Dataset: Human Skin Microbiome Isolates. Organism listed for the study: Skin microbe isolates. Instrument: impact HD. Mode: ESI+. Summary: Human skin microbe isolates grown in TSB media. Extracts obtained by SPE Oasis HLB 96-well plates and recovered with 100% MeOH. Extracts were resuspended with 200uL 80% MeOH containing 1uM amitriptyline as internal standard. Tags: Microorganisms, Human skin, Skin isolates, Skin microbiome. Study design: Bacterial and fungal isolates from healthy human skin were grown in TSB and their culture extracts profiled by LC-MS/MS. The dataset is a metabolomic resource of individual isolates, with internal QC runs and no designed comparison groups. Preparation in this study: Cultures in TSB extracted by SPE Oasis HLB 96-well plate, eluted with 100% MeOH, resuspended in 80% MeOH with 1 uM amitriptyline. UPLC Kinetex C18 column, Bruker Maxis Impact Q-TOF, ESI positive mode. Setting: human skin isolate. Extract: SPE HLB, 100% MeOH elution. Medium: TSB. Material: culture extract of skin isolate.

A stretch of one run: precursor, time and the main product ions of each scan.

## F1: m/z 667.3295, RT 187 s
MZ,int
633.3414,167
585.3389,138
537.7869,188
537.2831,234
479.7523,170
441.2301,194
389.2102,176
326.1595,244
261.0748,254
245.1105,487
233.0774,673
227.0844,1000
226.1376,464
226.0998,209
217.1148,759
185.0698,477
167.0570,221
136.0476,187
129.0735,158
120.0505,144
116.0398,786
70.0263,204

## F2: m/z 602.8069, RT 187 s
MZ,int
489.2658,90
342.1748,130
324.2172,136
280.1224,202
279.1197,1000
263.1235,132
260.1451,100
242.1329,132
229.0824,91
227.0857,123
217.1139,86
212.1261,99
211.1241,546
183.1271,376
171.0524,92
155.0563,107
136.0478,240
129.0732,107
120.0508,89
116.0395,102
86.0607,129
70.0265,170

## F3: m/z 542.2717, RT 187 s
MZ,int
519.2563,75
405.1729,125
341.1717,81
326.1601,136
264.1262,218
263.1239,1000
245.1124,82
240.1181,69
226.1360,199
217.1145,142
215.1201,69
197.1071,201
181.0744,91
169.1097,373
166.0612,113
155.0556,79
136.0480,235
129.0733,259
120.0511,171
86.0613,94
84.0451,144
70.0267,251

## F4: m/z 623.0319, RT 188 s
MZ,int
623.0325,859
558.0153,339
541.0060,97
540.0046,1000
477.9854,370
475.9896,236
457.9785,53
455.9831,193
415.9666,145
413.9708,142
393.9635,226
373.9563,47
353.9462,41
351.9505,85
337.2122,44
331.9430,123
291.9252,43
290.9146,44
289.9291,59
287.9336,40
269.9233,42
155.0557,50

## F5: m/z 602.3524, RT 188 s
MZ,int
602.3512,133
392.2083,59
339.1922,65
324.2155,71
280.1228,204
279.1197,1000
263.1238,99
226.1374,65
226.1005,73
217.1142,60
212.1269,77
211.1245,468
197.1075,78
183.1268,459
171.0526,95
155.0558,160
136.0477,221
129.0730,141
127.0577,67
120.0504,123
86.0608,158
70.0265,196

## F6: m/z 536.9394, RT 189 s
MZ,int
511.2576,56
486.2352,51
389.1781,154
371.1664,76
326.1598,111
264.1263,184
263.1234,1000
245.1117,101
240.1170,106
226.1367,221
217.1142,125
209.0722,56
197.1072,126
181.1109,52
181.0746,73
169.1095,263
166.0617,94
136.0476,133
129.0733,239
120.0506,132
84.0448,150
70.0266,208

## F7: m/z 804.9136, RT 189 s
MZ,int
804.9125,776
714.3840,56
674.3459,56
673.8447,62
633.3074,84
588.3030,63
392.1743,56
389.1771,181
374.1627,54
371.1666,45
326.1604,59
264.1267,187
263.1235,1000
240.1168,83
226.1366,73
215.1025,43
209.0724,57
169.1096,53
166.0621,111
129.0730,105
84.0449,54
70.0266,51

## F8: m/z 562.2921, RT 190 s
MZ,int
537.2875,65
536.2850,176
489.2323,43
389.2109,67
373.2146,83
326.1599,100
264.1269,192
263.1234,1000
245.1116,53
229.1367,40
226.1366,158
217.1140,96
209.0722,68
206.0977,59
197.1074,60
181.0742,48
169.1100,64
166.0618,103
136.0476,46
129.0735,69
120.0508,175
70.0266,110

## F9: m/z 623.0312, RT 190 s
MZ,int
623.0316,886
558.0150,325
541.0069,91
540.0037,1000
477.9848,377
475.9893,206
457.9767,53
455.9822,185
415.9651,131
413.9701,133
393.9626,207
373.9556,44
353.9465,44
351.9509,70
333.9375,43
331.9435,110
290.9153,47
289.9299,66
263.1237,93
217.1145,47
183.1264,46
155.0562,56

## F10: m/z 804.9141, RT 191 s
MZ,int
804.9124,573
714.3823,60
674.3452,53
673.8444,57
633.3133,83
588.3022,74
392.1755,54
389.1774,175
374.1620,49
371.1664,53
326.1586,82
264.1271,180
263.1237,1000
240.1160,85
226.1367,94
209.0716,56
197.1076,50
169.1095,47
166.0617,118
129.0735,119
84.0446,62
70.0264,47

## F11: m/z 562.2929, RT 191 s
MZ,int
537.2879,63
536.2842,181
518.2721,34
489.2315,43
389.2108,66
373.2136,90
326.1601,102
303.1630,39
264.1267,188
263.1235,1000
245.1113,69
226.1370,156
217.1140,93
209.0724,69
197.1071,59
181.0742,66
169.1097,72
166.0614,106
136.0482,37
129.0736,83
120.0507,191
70.0265,132

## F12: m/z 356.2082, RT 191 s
MZ,int
245.1667,31
231.1059,27
229.1367,37
226.1003,31
209.0759,27
198.1089,59
197.1071,706
152.0784,47
141.0372,46
136.0479,86
134.0728,30
132.0730,183
129.0726,87
129.0383,90
120.0508,85
119.0184,37
110.0393,51
87.0634,27
86.0606,1000
84.0462,75
84.0081,304
70.0257,94

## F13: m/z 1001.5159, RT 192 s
MZ,int
1001.5145,1000
984.4885,32
773.4069,61
772.4076,128
744.4104,53
741.3981,66
596.3295,33
595.3278,109
594.3236,378
577.2955,32
544.2771,32
528.2778,40
366.2130,33
365.2091,222
338.2156,33
337.2126,147
263.1236,47
261.1073,45
233.1118,33
230.0955,125
183.1268,34
155.0553,31

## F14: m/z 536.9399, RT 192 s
MZ,int
389.1778,157
371.1662,75
326.1599,114
264.1268,177
263.1237,1000
245.1117,115
240.1170,123
229.1369,215
226.1367,222
217.1148,133
215.1189,200
211.1243,202
197.1074,135
183.1269,115
181.0740,68
169.1095,284
166.0622,98
136.0480,158
129.0735,269
120.0505,137
84.0448,164
70.0266,236

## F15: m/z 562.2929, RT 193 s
MZ,int
537.2872,58
536.2855,133
489.2307,48
389.2114,57
373.2154,66
326.1600,116
264.1270,164
263.1238,1000
245.1112,73
226.1372,180
217.1145,87
209.0724,69
197.1074,75
181.0749,62
169.1099,128
166.0620,115
154.0979,50
136.0479,71
129.0731,101
120.0510,185
84.0445,57
70.0266,167

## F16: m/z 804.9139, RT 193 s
MZ,int
804.9131,550
714.3856,54
674.3464,43
673.8467,49
633.3107,74
588.3025,69
392.1744,51
389.1775,173
374.1636,46
371.1678,45
326.1599,76
264.1264,163
263.1238,1000
240.1171,82
226.1374,90
209.0723,71
169.1092,45
166.0621,132
129.0741,118
120.0502,66
84.0449,61
70.0266,62

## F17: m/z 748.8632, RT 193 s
MZ,int
746.4504,95
714.3851,125
341.1732,104
277.0713,187
264.1266,187
263.1239,1000
259.0596,102
245.1111,71
244.1129,100
226.1367,166
226.1005,74
217.1135,131
196.0396,227
189.0656,78
185.0698,69
171.0532,96
166.0626,113
155.0571,80
136.0477,100
129.0732,93
120.0504,112
70.0270,145

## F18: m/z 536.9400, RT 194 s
MZ,int
389.1772,166
371.1672,75
326.1598,109
264.1268,184
263.1237,1000
245.1123,104
240.1172,113
229.1364,86
226.1366,222
217.1145,127
215.1181,114
211.1245,85
209.0724,62
197.1073,131
181.0745,62
169.1096,273
166.0618,94
136.0477,154
129.0734,252
120.0504,136
84.0448,166
70.0265,243

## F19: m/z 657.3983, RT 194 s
MZ,int
459.2534,41
362.1880,28
361.1854,236
360.1822,1000
298.1996,24
296.1837,24
264.1273,86
263.1237,490
199.1230,126
197.1075,43
195.0918,32
171.1255,70
169.1094,30
126.0259,28
70.0265,29

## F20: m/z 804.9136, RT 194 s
MZ,int
804.9123,615
714.3850,57
673.8458,60
633.3138,79
588.3000,84
392.1736,68
389.1777,168
351.1910,58
326.1594,73
264.1271,172
263.1236,1000
245.1122,55
240.1171,104
226.1360,81
209.0731,55
197.1076,62
169.1093,73
166.0620,118
129.0737,154
120.0504,66
84.0451,58
70.0271,65

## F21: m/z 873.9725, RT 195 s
MZ,int
873.9725,1000
865.9612,39
865.4606,41
644.3862,75
591.3484,86
521.7745,44
479.2649,106
478.2617,370
451.2690,55
450.2655,152
417.2499,41
380.1926,76
379.1889,355
352.1965,98
351.1928,499
289.1498,55
266.0983,109
263.1247,50
189.0654,34
183.1273,66
171.0533,38
70.0267,38

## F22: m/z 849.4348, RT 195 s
MZ,int
847.9160,49
826.4294,38
825.9204,55
685.3525,40
684.3492,156
673.3374,49
656.3534,37
530.7776,39
488.2462,57
474.2067,98
342.1743,157
341.1713,1000
264.1258,34
263.1236,156
245.1140,39
244.1120,197
227.0848,38
226.1012,37
155.0560,35
147.0502,34
129.0735,42
120.0508,56

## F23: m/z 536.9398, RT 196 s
MZ,int
389.1773,160
371.1677,69
326.1600,109
264.1267,191
263.1234,1000
258.1292,57
245.1115,112
240.1175,125
226.1367,242
217.1138,148
215.1032,56
209.0724,72
197.1075,150
181.1107,54
181.0750,68
169.1099,285
166.0623,100
136.0480,164
129.0734,285
120.0505,142
84.0452,174
70.0264,241

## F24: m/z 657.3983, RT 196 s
MZ,int
459.2544,35
362.1875,33
361.1850,254
360.1821,1000
298.1985,25
296.1832,22
264.1261,101
263.1235,544
201.1023,29
200.1259,22
199.1233,146
197.1075,48
195.0920,33
173.1049,26
171.1255,97
169.1096,37
136.0479,26
129.0732,29
126.0252,29
120.0505,37
86.0610,22
70.0267,42

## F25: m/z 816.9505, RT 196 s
MZ,int
816.9495,1000
591.3500,120
530.3410,95
479.2650,197
478.2610,563
464.7476,59
451.2676,68
450.2652,232
380.1920,133
379.1892,631
352.1955,193
351.1933,951
266.0988,203
263.1244,80
244.1125,66
230.0956,95
183.1272,126
175.0952,85
171.0521,57
155.0559,64
129.0738,59
70.0268,60

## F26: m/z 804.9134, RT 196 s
MZ,int
804.9130,576
633.3136,80
588.3010,98
389.1789,142
341.1714,75
326.1598,74
264.1265,199
263.1237,1000
245.1108,63
244.1122,72
227.0852,69
226.1373,95
209.0724,60
171.0531,60
169.1101,74
166.0618,124
155.0563,86
136.0473,81
129.0740,125
120.0505,105
86.0609,80
70.0262,82

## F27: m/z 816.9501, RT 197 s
MZ,int
816.9496,922
530.3392,151
479.2637,197
478.2603,550
450.2650,281
380.1905,132
379.1893,572
352.1948,274
351.1931,1000
341.1726,145
266.0971,221
263.1238,349
244.1124,155
230.0950,446
189.0645,158
183.1273,203
171.0534,148
136.0470,128
129.0737,182
127.0568,128
120.0512,228
70.0262,172

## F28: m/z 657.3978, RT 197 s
MZ,int
361.1851,236
360.1825,1000
340.1238,41
326.1591,44
264.1268,94
263.1239,567
227.0847,170
226.1357,160
217.1143,109
199.1238,127
197.1077,93
183.1264,40
171.1256,73
171.0532,60
169.1098,71
155.0573,40
136.0473,61
129.0736,111
127.0578,40
120.0504,53
116.0399,169
70.0262,121

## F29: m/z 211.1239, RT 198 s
MZ,int
211.1247,613
194.0957,58
183.1269,328
166.0991,93
155.1292,127
155.0519,95
154.0478,1000
153.0393,116
138.0998,699
134.9950,93
130.9726,51
127.0584,67
126.0515,51
122.9944,122
114.0598,162
111.9962,89
98.0261,458
86.0607,333
72.0055,120
71.0293,84
70.0264,391

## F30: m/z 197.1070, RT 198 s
MZ,int
197.1065,397
169.1098,245
155.0496,123
154.0483,1000
153.0397,160
152.0809,63
150.9411,81
141.1149,46
137.0422,60
135.0636,77
132.9305,161
126.0483,43
124.9891,112
124.0825,529
120.9782,43
116.9587,86
111.9943,46
100.0420,99
98.9429,100
98.0274,361
72.0426,191
70.0269,397

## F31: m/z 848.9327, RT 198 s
MZ,int
685.3528,55
684.3477,173
656.3483,34
496.3076,35
488.2457,65
474.2056,85
360.1818,77
342.1736,185
341.1718,1000
263.1234,92
245.1129,44
244.1121,230
229.1367,35
226.0995,48
189.0653,38
171.0523,37
155.0570,42
147.0500,35
136.0479,33
120.0509,73
86.0609,37
70.0264,34

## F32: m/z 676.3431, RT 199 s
MZ,int
676.3409,100
588.3035,36
389.2106,57
377.1645,44
376.1602,149
326.1598,65
264.1268,182
263.1236,1000
245.1113,65
229.0824,69
226.1365,140
217.1140,100
209.0723,60
201.0849,57
197.1076,41
181.0748,63
169.1094,44
166.0618,113
129.0737,35
120.0507,103
104.0203,75
70.0267,84

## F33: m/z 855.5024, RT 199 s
MZ,int
855.5011,151
593.3641,32
497.3126,98
496.3096,361
478.2979,66
468.3131,64
459.2538,55
398.2404,75
397.2371,348
395.2583,46
379.2254,26
369.2412,61
362.1881,33
361.1852,216
360.1824,1000
298.1630,168
296.1839,72
264.1274,28
263.1234,181
199.0867,35
197.1073,62
169.1095,37

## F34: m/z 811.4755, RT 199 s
MZ,int
811.4734,62
549.3374,38
453.2844,50
452.2806,177
425.2884,35
424.2854,143
407.2593,50
361.1854,231
360.1825,1000
354.2121,53
353.2082,231
351.1919,49
325.2125,140
308.1852,38
264.1279,46
263.1237,229
254.1337,150
226.1367,78
197.1078,47
169.1099,65
155.0558,84
120.0498,35

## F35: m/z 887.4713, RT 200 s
MZ,int
887.4707,1000
773.4083,55
772.4055,132
744.4106,61
627.3502,86
562.2637,39
512.2821,44
481.2796,145
480.2774,500
408.1832,43
366.2122,74
365.2094,465
338.2158,60
337.2132,316
268.1504,37
261.1076,89
252.1178,64
233.1106,82
211.1249,59
183.1272,83
155.0556,63
120.0504,45

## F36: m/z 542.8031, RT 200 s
MZ,int
397.2352,90
395.2561,81
361.1848,199
360.1821,772
331.1505,131
298.1606,77
296.1845,225
264.1253,193
263.1231,1000
245.1095,55
230.0954,204
229.1382,70
226.1370,74
197.1073,292
169.1096,250
136.0486,101
129.0728,129
120.0506,94
110.0400,54
86.0617,86
84.0451,56
70.0263,168

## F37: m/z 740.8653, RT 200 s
MZ,int
715.3862,57
714.3835,126
633.3394,48
611.3212,86
610.8198,95
588.3027,45
389.2111,49
374.1628,42
351.1932,70
326.1595,52
264.1267,184
263.1236,1000
261.0749,76
245.1115,114
233.0777,162
226.1369,145
217.1143,193
209.0724,50
185.0699,91
167.0579,51
166.0619,88
70.0266,80

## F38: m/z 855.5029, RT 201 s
MZ,int
855.5005,160
593.3641,32
497.3124,96
496.3093,347
478.2989,57
468.3134,70
459.2557,52
398.2398,73
397.2372,365
395.2575,46
379.2249,32
369.2403,66
362.1880,30
361.1858,229
360.1825,1000
298.1636,184
296.1838,71
264.1263,31
263.1236,207
199.0871,42
197.1072,64
169.1103,33

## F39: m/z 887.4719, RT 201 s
MZ,int
887.4701,1000
773.4083,58
772.4071,146
744.4118,60
627.3503,93
512.2846,46
505.2422,42
481.2810,128
480.2774,531
408.1853,48
366.2133,87
365.2097,448
338.2172,57
337.2130,334
268.1511,43
261.1079,83
252.1188,58
233.1107,73
211.1243,61
183.1266,73
155.0560,69
120.0509,42

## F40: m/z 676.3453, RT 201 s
MZ,int
676.3459,111
489.2860,79
488.2821,260
461.2925,117
460.2867,343
443.2614,73
376.1611,157
375.1944,277
347.1974,123
318.1695,72
273.1447,151
264.1270,171
263.1236,1000
245.1109,79
226.1363,166
217.1149,110
189.0658,324
166.0619,131
120.0506,166
104.0201,82
86.0617,76
70.0266,124

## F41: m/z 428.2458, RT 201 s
MZ,int
398.2398,279
397.2372,990
395.2575,187
379.2301,145
369.2412,306
360.1827,306
299.1659,265
298.1631,1000
297.1854,137
296.1850,460
280.1522,309
264.1259,138
263.1242,966
199.1221,156
199.0861,575
197.1080,485
171.0885,263
169.1108,378
159.0657,159
120.0502,354
72.0422,153
70.0266,576

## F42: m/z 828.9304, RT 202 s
MZ,int
675.3420,36
674.3418,90
673.3383,232
645.3431,103
644.3416,109
616.3452,65
531.2540,81
526.2667,119
488.2459,60
436.2497,73
435.2010,51
434.1973,204
406.2008,65
395.2211,70
342.1743,194
341.1714,1000
323.1595,70
245.1135,48
244.1123,253
226.1001,170
209.0727,37
115.0558,48

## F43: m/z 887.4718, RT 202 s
MZ,int
887.4706,1000
773.4104,58
772.4059,139
744.4088,61
627.3508,123
562.2639,48
505.2417,46
481.2800,130
480.2775,567
383.2202,116
366.2135,93
365.2095,472
338.2161,64
337.2128,354
261.1086,98
252.1179,79
245.1126,46
233.1104,86
211.1239,57
183.1275,85
155.0564,63
120.0504,65

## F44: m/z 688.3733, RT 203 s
MZ,int
683.4005,65
607.3077,94
574.3159,96
573.3125,121
568.8342,118
568.3336,155
550.2830,187
438.1995,223
437.1976,813
410.2025,137
409.2013,574
339.1275,122
338.1252,669
310.2008,96
263.1241,128
197.1076,267
170.1122,123
169.1096,1000
155.0565,117
136.0480,71
116.0402,267
70.0267,149

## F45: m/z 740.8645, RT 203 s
MZ,int
714.3835,133
622.0312,111
591.3494,105
479.2627,156
478.2618,518
450.2663,253
380.1930,104
379.1890,592
352.1964,192
351.1929,952
266.0985,297
264.1260,148
263.1236,1000
245.1106,134
233.0770,128
226.1367,163
217.1142,194
183.1265,213
166.0625,117
129.0737,101
120.0516,114
70.0265,160

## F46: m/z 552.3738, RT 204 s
MZ,int
552.3730,91
439.2861,31
342.2281,49
325.2197,25
324.2166,95
306.2055,41
230.1397,149
229.1364,1000
212.1275,72
211.1243,498
184.1300,50
183.1267,395
126.0258,26
86.0609,65
70.0265,114

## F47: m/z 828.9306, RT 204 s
MZ,int
674.3418,100
673.3383,244
645.3442,103
644.3408,114
616.3445,62
531.2534,92
526.2668,118
488.2457,57
436.2499,64
435.1997,58
434.1968,202
406.2003,70
395.2219,74
342.1741,206
341.1714,1000
323.1603,66
245.1136,47
244.1123,259
226.1002,174
209.0717,55
198.1027,35
115.0554,63

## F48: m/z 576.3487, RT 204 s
MZ,int
574.3562,1000
462.2701,113
461.7657,184
461.2647,452
447.7670,193
447.2648,282
410.2444,156
405.7207,169
405.2213,567
404.7189,938
391.2221,220
390.7215,386
356.1898,108
342.1926,161
263.1221,115
231.1522,515
211.1254,198
183.1265,338
171.1253,121
155.0557,164
86.0609,389
70.0266,238

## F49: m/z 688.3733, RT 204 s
MZ,int
568.3312,186
550.2888,164
438.1990,242
437.1960,651
410.2020,145
409.2019,442
338.1238,500
263.1228,393
244.1125,136
229.1364,169
226.0994,157
197.1079,290
189.0653,156
171.0529,211
169.1093,1000
155.0556,219
136.0482,234
129.0726,196
120.0502,366
116.0399,279
86.0608,220
70.0262,366

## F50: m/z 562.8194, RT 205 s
MZ,int
555.3277,88
472.2892,115
456.2638,84
455.2579,287
427.2639,130
344.1726,143
342.1697,239
263.1231,179
246.1007,166
245.0972,1000
227.0855,137
217.1134,135
209.0723,96
199.1227,425
199.0872,98
197.1072,81
195.0903,81
181.0747,111
171.1259,424
169.1094,101
120.0500,190
70.0265,235

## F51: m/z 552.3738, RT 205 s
MZ,int
552.3734,80
439.2864,27
342.2288,44
341.1721,21
324.2166,98
306.2048,35
244.1123,33
230.1399,149
229.1366,1000
226.1012,21
212.1273,78
211.1244,486
209.0721,21
184.1297,52
183.1268,430
126.0257,24
86.0610,68
70.0266,143

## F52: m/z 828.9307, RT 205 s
MZ,int
674.3423,104
673.3386,227
646.3436,45
645.3427,103
644.3414,104
616.3438,67
531.2532,89
526.2665,122
488.2460,59
436.2491,80
435.2004,50
434.1980,215
406.2006,71
395.2211,68
342.1730,203
341.1715,1000
323.1602,62
245.1138,52
244.1125,257
226.1003,170
209.0727,46
115.0556,53

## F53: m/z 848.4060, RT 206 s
MZ,int
848.4048,1000
839.8889,42
839.3918,51
783.8720,48
678.3157,46
677.8116,67
664.3198,81
663.8160,108
590.2809,39
526.2322,58
434.1979,70
406.2012,34
342.1740,43
341.1717,213
263.1228,67
244.1125,64
226.0996,95
209.0727,56
189.0646,35
181.0750,43
120.0503,36
115.0556,33

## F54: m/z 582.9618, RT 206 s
MZ,int
526.2403,66
395.1968,78
377.1844,84
371.6772,61
326.1602,118
320.1545,61
266.1461,129
264.1258,167
263.1232,1000
245.1110,128
226.1366,176
217.1136,151
211.1245,92
197.1079,149
183.1270,70
169.1100,203
166.0624,104
136.0475,101
129.0730,209
120.0509,172
110.0394,220
70.0266,223

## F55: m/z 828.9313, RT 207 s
MZ,int
674.3425,93
673.3397,226
645.3433,104
644.3408,104
616.3447,65
531.2543,83
527.2709,39
526.2678,122
488.2464,60
436.2498,68
435.2014,54
434.1976,206
406.2016,66
395.2209,74
342.1737,184
341.1718,1000
323.1599,73
245.1131,49
244.1122,259
226.1001,173
209.0726,49
115.0558,58

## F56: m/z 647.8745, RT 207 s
MZ,int
644.7869,41
542.2990,44
541.2950,127
535.7586,31
523.2842,73
440.2425,54
362.1871,33
361.1854,224
360.1821,1000
312.1791,52
296.1839,47
264.1269,97
263.1234,544
211.1246,75
197.1072,50
195.0922,46
183.1267,76
171.0526,31
169.1093,46
155.0560,41
120.0507,31
70.0266,75

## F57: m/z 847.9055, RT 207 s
MZ,int
847.9038,1000
839.8939,48
839.3927,56
825.8878,39
784.3763,39
783.8723,35
678.3160,46
677.8119,62
664.3184,63
663.8151,84
590.2805,40
434.1992,59
341.1725,138
263.1247,46
244.1142,50
229.1371,33
226.0998,83
209.0728,43
189.0656,33
181.0738,35
86.0603,34
70.0268,34

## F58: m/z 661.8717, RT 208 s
MZ,int
584.3259,98
583.3220,184
497.3090,55
496.3105,182
455.2603,88
427.2640,45
398.2379,41
397.2364,174
360.1826,126
355.1511,55
342.1707,80
298.1640,94
296.1846,46
263.1240,92
246.0997,150
245.0965,1000
199.0871,44
197.1072,41
183.1269,60
120.0508,46
86.0607,65
70.0265,86

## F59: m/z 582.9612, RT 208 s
MZ,int
395.1969,36
376.2129,56
326.1599,56
324.2171,75
266.1449,57
264.1269,149
263.1235,1000
245.1114,46
229.1351,49
226.1360,83
217.1138,55
211.1244,257
197.1073,56
183.1261,149
169.1099,87
166.0628,52
136.0479,36
129.0736,86
120.0506,55
110.0400,103
86.0611,52
70.0265,111

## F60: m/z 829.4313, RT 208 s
MZ,int
674.3434,83
673.3396,239
645.3442,111
644.3408,105
616.3450,69
531.2544,92
526.2662,135
488.2480,54
436.2493,59
435.1990,45
434.1975,235
406.2016,72
395.2220,63
342.1739,198
341.1718,1000
323.1602,85
245.1129,51
244.1123,276
226.1003,215
209.0723,52
120.0504,48
115.0557,60

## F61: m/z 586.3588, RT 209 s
MZ,int
586.3585,83
376.2150,45
324.2150,73
306.2059,37
264.1269,180
263.1234,1000
245.1118,50
226.1372,61
217.1143,51
212.1284,65
211.1247,432
197.1069,36
184.1295,43
183.1267,314
169.1097,49
136.0480,50
129.0733,70
120.0510,45
110.0396,105
86.0607,87
84.0448,36
70.0266,139

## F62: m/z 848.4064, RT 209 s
MZ,int
848.4041,1000
839.8915,59
839.3883,67
677.8131,92
664.3197,92
663.8157,82
526.2328,56
434.1985,57
360.1825,112
342.1730,56
341.1719,162
263.1241,154
227.0849,87
226.0993,128
199.0863,57
189.0661,97
171.0524,54
155.0559,72
120.0504,105
115.0560,78
86.0609,88
70.0263,84

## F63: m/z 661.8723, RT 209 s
MZ,int
584.3197,103
583.3217,103
496.3078,200
397.2355,142
360.1834,345
298.1646,141
263.1243,350
246.0991,115
245.0966,1000
229.1394,128
227.0883,93
197.1084,116
189.0652,169
183.1267,162
171.0522,208
155.0557,151
136.0483,143
129.0735,148
127.0568,144
120.0508,229
86.0608,207
70.0267,229
